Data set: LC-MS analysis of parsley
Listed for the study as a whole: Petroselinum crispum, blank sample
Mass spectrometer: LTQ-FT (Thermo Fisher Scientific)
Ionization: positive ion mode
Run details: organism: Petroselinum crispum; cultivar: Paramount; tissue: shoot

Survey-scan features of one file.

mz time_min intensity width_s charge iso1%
1215.3076 47.46 3.9e4 16 1 66
525.2151 47.48 8.7e4 17 1 28
470.2310 47.48 3.6e4 5 - -
271.0599 47.52 1.3e5 7 - -
614.2970 47.52 6.4e4 17 - -
502.6101 47.52 3.7e4 22 - -
683.2418 47.52 3.6e4 16 - -
552.8738 47.55 7.7e4 12 - -
453.1163 47.55 6.3e4 13 - -
1105.7183 47.55 4.4e4 15 - -
1382.1285 47.57 5.3e4 20 - -
321.0817 47.57 3.9e4 9 - -
954.4779 47.60 8.8e4 11 1 51
807.3149 47.60 5.8e4 9 1 44
507.1843 47.60 3.6e4 11 - -
937.4052 47.63 5.1e4 9 1 44
514.2864 47.63 3.7e4 9 - -
130.2342 47.65 6.9e4 8 - -
655.1623 47.65 3.8e4 18 - -
1302.2249 47.68 1.2e5 42 1 41
368.5965 47.68 4.7e4 21 - -
425.3004 47.71 4.4e4 30 - -
650.9573 47.71 4.4e4 10 - -
691.0923 47.74 1.3e5 12 - -
502.6210 47.74 8.5e4 16 - -
789.8131 47.74 8.2e4 24 - -
394.9168 47.74 5.7e4 8 - -
425.2960 47.74 5.0e4 10 - -
368.5890 47.74 4.7e4 38 - -
552.8777 47.76 9.5e4 22 - -
502.6161 47.76 6.6e4 12 - -
651.0679 47.76 4.3e4 26 1 32
425.2911 47.76 3.6e4 22 - -
673.2213 47.79 9.6e4 97 - -
677.0222 47.79 9.4e4 98 - -
651.3448 47.79 7.7e4 12 1 33
563.8347 47.79 7.3e4 94 - -
651.0991 47.79 7.1e4 10 - -
846.0714 47.79 6.9e4 94 - -
518.8377 47.79 6.8e4 98 - -
671.9638 47.79 4.9e4 39 - -
559.4505 47.79 4.8e4 38 - -
450.5056 47.79 4.5e4 96 - -
562.5122 47.79 3.5e4 59 - -
651.0325 47.79 3.4e4 23 3 63
517.7176 47.82 1.3e5 98 - -
967.4202 47.82 1.2e5 94 - -
502.6275 47.82 1.0e5 11 - -
561.1960 47.82 9.8e4 97 - -
789.8359 47.82 9.0e4 8 - -
1382.1581 47.82 7.4e4 27 - -
610.5671 47.82 6.6e4 96 - -
921.4708 47.82 6.6e4 8 - -
654.3118 47.82 5.6e4 22 - -
425.3051 47.82 5.6e4 10 - -
460.7450 47.82 5.2e4 10 - -
520.7151 47.82 4.7e4 52 - -
560.7587 47.82 4.6e4 93 - -
648.0256 47.82 4.1e4 27 - -
745.5402 47.82 3.8e4 32 - -
960.9599 47.82 3.7e4 54 - -
519.2121 47.85 1.2e5 100 - -
130.2342 47.85 1.2e5 15 - -
519.1142 47.85 8.7e4 26 1 27
613.6918 47.85 6.9e4 39 - -
394.9241 47.85 6.3e4 20 - -
518.0904 47.85 5.4e4 97 - -
691.1258 47.88 1.3e5 7 - -
502.6371 47.88 9.0e4 15 - -
552.9108 47.88 6.1e4 8 - -
651.0831 47.88 5.9e4 24 1 25
614.3441 47.88 5.8e4 13 - -
394.9320 47.88 5.3e4 8 - -
641.2747 47.88 5.1e4 12 - -
651.2266 47.88 4.5e4 26 1 48
751.7725 47.88 4.3e4 46 - -
651.2417 47.88 4.3e4 24 1 48
674.4834 47.88 4.2e4 101 - -
661.3413 47.88 4.0e4 16 - -
425.3109 47.88 3.8e4 7 - -
1118.8689 47.88 3.6e4 39 - -
691.1394 47.88 3.6e4 20 - -
641.2360 47.88 3.6e4 7 - -
750.2047 47.90 1.2e5 97 - -
614.7405 47.90 1.1e5 98 - -
481.1344 47.90 7.8e4 96 - -
651.3499 47.90 7.7e4 13 - -
519.5871 47.90 5.5e4 93 - -
483.7222 47.90 5.2e4 97 - -
1348.9164 47.90 5.1e4 29 - -
1353.9959 47.90 4.8e4 30 - -
482.1015 47.90 4.5e4 100 - -
651.0164 47.90 3.9e4 19 - -
651.0425 47.90 3.8e4 24 3 62
1343.8792 47.93 5.6e4 24 - -
480.4917 47.93 4.6e4 98 - -
651.2471 47.93 4.5e4 29 1 45
562.0729 47.96 9.5e4 97 - -
425.2914 47.96 5.1e4 10 - -
460.7325 47.96 5.0e4 15 - -
691.0630 47.98 1.2e5 11 - -
130.2342 47.98 9.8e4 15 - -
481.7787 47.98 5.4e4 41 - -
552.8678 48.00 1.3e5 6 - -
502.6083 48.00 9.0e4 7 - -
394.9090 48.00 6.3e4 10 - -
845.0773 48.00 5.3e4 53 - -
921.4274 48.00 5.3e4 12 - -
463.1237 48.00 5.1e4 7 1 37
460.7262 48.00 4.8e4 15 - -
425.2861 48.00 4.4e4 12 - -
368.5824 48.00 4.2e4 10 - -
599.1906 48.03 6.7e4 20 - -
523.3485 48.03 6.6e4 22 - -
909.2691 48.03 3.5e4 20 - -
552.8601 48.08 4.0e4 27 - -
1301.1384 48.10 3.7e4 15 1 109
691.1170 48.13 7.6e4 12 - -
502.6366 48.13 5.3e4 7 - -
394.9324 48.13 4.1e4 7 - -
789.8282 48.15 4.8e4 7 - -
435.1781 48.18 3.6e4 15 - -
535.1091 48.23 8.4e4 11 1 28
609.3495 48.23 3.5e4 10 - -
644.2199 48.25 4.3e4 23 - -
921.4416 48.25 4.1e4 22 - -
721.1990 48.25 3.8e4 19 - -
130.2337 48.25 3.7e4 11 - -
599.2416 48.27 8.5e4 7 - -
502.6125 48.29 7.6e4 25 - -
614.3207 48.29 6.0e4 9 - -
652.1194 48.29 5.3e4 13 - -
1331.2265 48.29 4.4e4 20 - -
565.1560 48.29 4.4e4 31 1 41
417.1759 48.29 4.0e4 7 - -
457.2067 48.32 8.2e4 7 - -
435.1784 48.34 7.1e4 9 1 21
600.1939 48.34 5.2e4 24 - -
368.5876 48.34 4.2e4 9 - -
643.2166 48.36 1.2e5 22 - -
691.0896 48.36 1.2e5 16 - -
463.1233 48.36 7.0e4 7 - -
789.8107 48.36 6.7e4 16 - -
1105.7207 48.36 4.7e4 13 - -
394.9099 48.38 3.4e4 9 - -
651.1162 48.40 5.6e4 16 - -
435.1784 48.40 5.5e4 10 1 27
614.2798 48.42 9.3e4 8 - -
552.8525 48.42 7.3e4 12 - -
502.5946 48.42 4.8e4 9 - -
614.2678 48.45 1.0e5 5 - -
552.8436 48.45 9.4e4 7 - -
691.0491 48.45 8.7e4 8 - -
502.5867 48.45 6.4e4 8 - -
789.7650 48.45 5.4e4 8 - -
614.2866 48.47 1.1e5 13 - -
502.5993 48.47 5.3e4 13 - -
394.9006 48.47 3.7e4 12 - -
463.1240 48.49 1.3e5 12 1 27
614.2949 48.49 8.8e4 5 - -
691.0738 48.49 8.2e4 21 - -
1143.2858 48.49 6.5e4 12 1 54
789.7920 48.49 5.2e4 7 - -
502.6063 48.49 5.0e4 28 - -
1137.3689 48.53 5.3e4 16 1 65
691.0876 48.56 1.1e5 5 - -
599.1925 48.60 5.4e4 11 - -
502.2654 48.60 4.7e4 10 - -
136.2366 48.62 4.3e4 4 - -
565.1195 48.62 3.7e4 12 - -
474.1970 48.65 1.3e5 7 - -
552.8854 48.65 1.3e5 16 - -
447.1679 48.65 8.7e4 16 - -
394.9228 48.65 6.1e4 19 - -
460.7396 48.65 4.9e4 19 - -
685.1780 48.65 4.1e4 18 - -
368.5945 48.67 4.2e4 29 - -
1365.3430 48.70 7.9e4 22 - -
614.2909 48.70 6.9e4 8 - -
682.1907 48.70 6.8e4 27 - -
549.1239 48.70 5.1e4 9 - -
683.1271 48.70 4.2e4 25 - -
614.2452 48.70 3.5e4 9 - -
475.2007 48.73 5.9e4 15 - -
957.1243 48.73 3.9e4 42 - -
394.9183 48.73 3.6e4 20 - -
467.0953 48.75 1.1e5 12 1 20
451.1214 48.75 7.2e4 17 - -
136.2368 48.75 5.5e4 18 - -
691.0984 48.78 1.2e5 9 - -
502.6255 48.78 7.8e4 18 - -
789.8229 48.78 6.9e4 8 - -
1105.7439 48.78 6.7e4 32 - -
549.1245 48.78 6.0e4 10 - -
921.4568 48.78 5.4e4 10 - -
425.2958 48.78 3.6e4 19 - -
659.1831 48.80 1.1e5 15 1 40
412.1321 48.80 6.7e4 15 - -
879.2556 48.80 5.6e4 15 1 36
394.9149 48.80 5.1e4 9 - -
686.2931 48.80 4.5e4 6 - -
747.0886 48.83 9.8e4 98 - -
490.1924 48.83 6.9e4 15 - -
1105.3281 48.83 5.2e4 12 1 47
515.1248 48.83 4.6e4 10 - -
615.7928 48.83 4.5e4 97 - -
963.5342 48.83 3.6e4 34 - -
959.6779 48.85 1.1e5 93 - -
467.0956 48.85 1.0e5 10 - -
560.3219 48.85 1.0e5 98 - -
748.6434 48.85 9.6e4 94 - -
675.7505 48.85 9.5e4 97 - -
518.4637 48.85 8.1e4 97 - -
479.1036 48.85 6.9e4 13 - -
1198.4142 48.85 6.1e4 7 2 85
966.1212 48.85 5.6e4 34 - -
446.1575 48.85 5.5e4 15 - -
895.2294 48.85 5.5e4 15 1 46
925.2484 48.85 5.0e4 12 1 49
745.1685 48.85 4.4e4 12 - -
538.1406 48.85 4.2e4 18 - -
524.0857 48.85 4.2e4 22 - -
1285.4051 48.85 4.1e4 10 - -
911.1924 48.85 4.0e4 18 - -
493.1883 48.88 8.2e4 8 1 40
984.3479 48.88 7.8e4 7 2 94
839.1638 48.88 6.8e4 98 - -
425.3067 48.88 4.2e4 26 - -
516.9736 48.90 1.1e5 100 - -
612.6466 48.90 9.5e4 97 - -
1071.3502 48.90 7.0e4 13 - -
705.2692 48.90 6.3e4 15 1 46
1105.7635 48.90 6.1e4 15 - -
1079.2905 48.90 5.1e4 8 1 49
394.1219 48.90 3.9e4 11 - -
561.6341 48.90 3.6e4 100 - -
480.1710 48.90 3.5e4 42 - -
1111.4222 48.92 1.3e5 12 1 59
843.0970 48.92 1.2e5 97 - -
1120.6109 48.92 1.1e5 36 - -
502.6317 48.92 9.8e4 26 - -
1124.1130 48.92 9.2e4 101 - -
523.3483 48.92 9.1e4 11 1 28
721.2427 48.92 9.1e4 16 - -
1363.4497 48.92 8.7e4 13 - -
1127.6367 48.92 8.5e4 31 - -
1122.3595 48.92 7.4e4 100 - -
394.9254 48.92 6.8e4 20 - -
681.2934 48.92 6.6e4 13 - -
1382.1710 48.92 6.6e4 10 - -
1125.8721 48.92 6.3e4 31 - -
368.5994 48.92 5.2e4 26 - -
460.7459 48.92 5.1e4 20 - -
425.3030 48.92 5.0e4 9 - -
564.7201 48.92 4.5e4 35 - -
1129.4074 48.92 4.0e4 35 - -
840.1436 48.92 3.9e4 36 - -
480.8127 48.92 3.5e4 38 - -
789.8381 48.94 8.3e4 22 - -
847.0675 48.94 7.2e4 96 - -
921.4664 48.94 5.7e4 13 - -
394.9304 48.94 5.5e4 15 - -
479.8506 48.94 4.6e4 32 - -
841.1257 48.94 4.4e4 50 - -
483.0726 48.94 4.3e4 95 - -
451.1220 48.94 3.9e4 7 - -
136.6606 48.94 3.6e4 7 - -
552.9011 48.97 1.1e5 13 - -
493.1892 48.97 7.9e4 9 - -
1365.5684 48.97 7.8e4 10 1 89
502.6377 48.97 7.2e4 9 - -
425.3115 48.97 4.8e4 11 - -
460.7511 48.97 4.3e4 12 - -
552.9068 48.99 1.2e5 10 - -
691.1255 48.99 1.2e5 9 - -
1325.4986 48.99 7.5e4 12 1 66
502.6459 48.99 7.5e4 12 - -
1364.4522 48.99 6.3e4 13 - -
699.2820 48.99 5.5e4 15 1 32
643.1756 48.99 5.1e4 16 1 35
722.2466 48.99 4.3e4 15 - -
520.3385 48.99 3.9e4 94 2 46
669.4075 48.99 3.9e4 15 - -
737.1550 49.01 6.1e4 4 - -
1333.3261 49.01 3.8e4 26 - -
1361.8265 49.01 3.7e4 24 1 37
552.8870 49.03 1.1e5 8 - -
642.2194 49.05 8.9e4 17 - -
521.3326 49.05 4.4e4 15 - -
614.3069 49.10 1.1e5 12 - -
552.8775 49.10 1.1e5 9 - -
691.0911 49.10 9.8e4 9 - -
789.8142 49.10 5.8e4 11 - -
394.9156 49.10 4.9e4 12 - -
921.4406 49.10 3.5e4 8 - -
824.2347 49.10 3.4e4 11 - -
502.6188 49.12 5.1e4 13 - -
1417.3188 49.16 9.6e4 15 1 74
614.3312 49.19 6.9e4 11 - -
1165.2907 49.21 9.1e4 14 1 60
271.0601 49.21 5.5e4 11 - -
933.2685 49.21 3.6e4 13 1 51
464.2492 49.21 3.5e4 12 - -
614.3234 49.23 7.2e4 11 - -
755.4078 49.23 4.3e4 20 1 50
502.6305 49.23 4.2e4 8 - -
691.1186 49.25 6.5e4 8 - -
697.2659 49.28 7.1e4 20 - -
1387.3094 49.28 6.1e4 18 1 61
1473.3103 49.28 3.6e4 15 1 92
691.1014 49.30 6.1e4 15 - -
680.2742 49.30 3.7e4 15 - -
789.8274 49.30 3.7e4 15 - -
513.1608 49.32 8.4e4 21 1 29
502.6164 49.32 3.7e4 15 - -
552.8837 49.34 6.6e4 11 - -
271.0602 49.34 5.2e4 20 - -
614.3037 49.37 6.5e4 18 - -
530.1874 49.37 4.5e4 19 1 28
607.1667 49.39 8.5e4 14 1 26
651.1352 49.39 7.5e4 54 1 31
614.3217 49.39 6.3e4 8 - -
691.1114 49.39 5.5e4 7 - -
504.2808 49.39 5.1e4 15 1 28
917.4400 49.39 3.8e4 11 1 39
476.2494 49.39 3.5e4 14 - -
995.3052 49.44 5.4e4 14 1 46
552.8666 49.44 4.6e4 10 - -
691.0715 49.51 4.1e4 6 - -
581.2812 49.51 3.5e4 13 1 35
935.2833 49.51 3.4e4 13 1 54
545.2022 49.53 4.3e4 14 1 34
565.1556 49.58 9.9e4 51 1 29
552.8989 49.58 4.1e4 10 - -
317.1958 49.60 3.6e4 7 1 19
609.3488 49.65 9.2e4 20 1 32
449.2383 49.68 1.1e5 13 1 17
466.2648 49.68 9.3e4 16 1 22
469.2282 49.68 4.0e4 12 - -
502.6241 49.70 4.3e4 7 - -
713.3237 49.75 6.5e4 22 1 37
552.8894 49.75 5.6e4 4 - -
521.3322 49.79 7.4e4 14 1 26
614.3379 49.82 4.6e4 6 - -
552.9057 49.82 4.1e4 6 - -
683.3855 49.89 6.8e4 32 1 38
599.2256 49.91 5.1e4 20 - -
520.0898 49.96 3.5e4 9 1 28
519.1256 49.99 1.1e5 17 1 21
1255.2640 49.99 9.4e4 19 1 65
1169.2633 49.99 8.4e4 23 1 66
614.3295 49.99 8.1e4 18 - -
552.8980 49.99 7.2e4 18 - -
483.1864 49.99 5.5e4 18 1 30
502.6358 49.99 4.6e4 16 - -
614.0599 49.99 4.3e4 17 - -
789.8458 49.99 4.1e4 25 - -
559.1451 49.99 3.5e4 25 1 31
755.4070 50.01 8.3e4 20 1 36
1037.1655 50.01 4.5e4 14 1 51
394.9315 50.01 3.4e4 13 - -
614.3199 50.04 9.1e4 17 - -
552.8904 50.04 8.3e4 17 - -
502.6290 50.04 5.1e4 17 - -
1382.1828 50.04 3.7e4 13 - -
394.9252 50.04 3.6e4 15 - -
1285.2755 50.07 7.0e4 14 1 59
589.2592 50.07 3.7e4 14 1 38
459.2227 50.10 6.4e4 18 1 31
691.1198 50.10 5.6e4 7 - -
741.2034 50.13 1.1e5 14 1 37
614.3430 50.13 8.1e4 18 - -
552.9151 50.13 6.9e4 11 - -
789.8700 50.13 4.0e4 10 - -
595.2600 50.20 4.1e4 16 1 34
959.2473 50.23 4.6e4 11 1 42
769.1726 50.23 3.5e4 37 - -
425.0927 50.31 1.0e5 17 1 11
707.2190 50.31 9.5e4 13 1 39
537.2180 50.31 5.6e4 17 1 21
271.0600 50.31 5.0e4 9 - -
565.1553 50.33 7.4e4 216 - -
763.2447 50.33 5.9e4 14 1 41
614.3564 50.33 5.5e4 11 - -
552.9239 50.33 5.2e4 9 - -
691.1499 50.33 4.9e4 8 - -
599.2254 50.41 1.3e5 20 1 36
695.2188 50.44 5.8e4 13 1 35
609.3485 50.49 8.5e4 14 1 32
614.3101 50.49 4.1e4 10 - -
1037.2217 50.51 6.8e4 13 1 55
552.8810 50.51 3.8e4 10 - -
691.0963 50.51 3.8e4 12 - -
495.2437 50.53 9.4e4 14 1 31
989.4813 50.53 3.7e4 10 1 42
512.2704 50.56 1.0e5 14 1 24
339.0922 50.56 6.7e4 14 - -
442.2646 50.56 3.6e4 14 - -
1067.2312 50.58 7.1e4 13 1 52
614.3371 50.58 6.2e4 17 - -
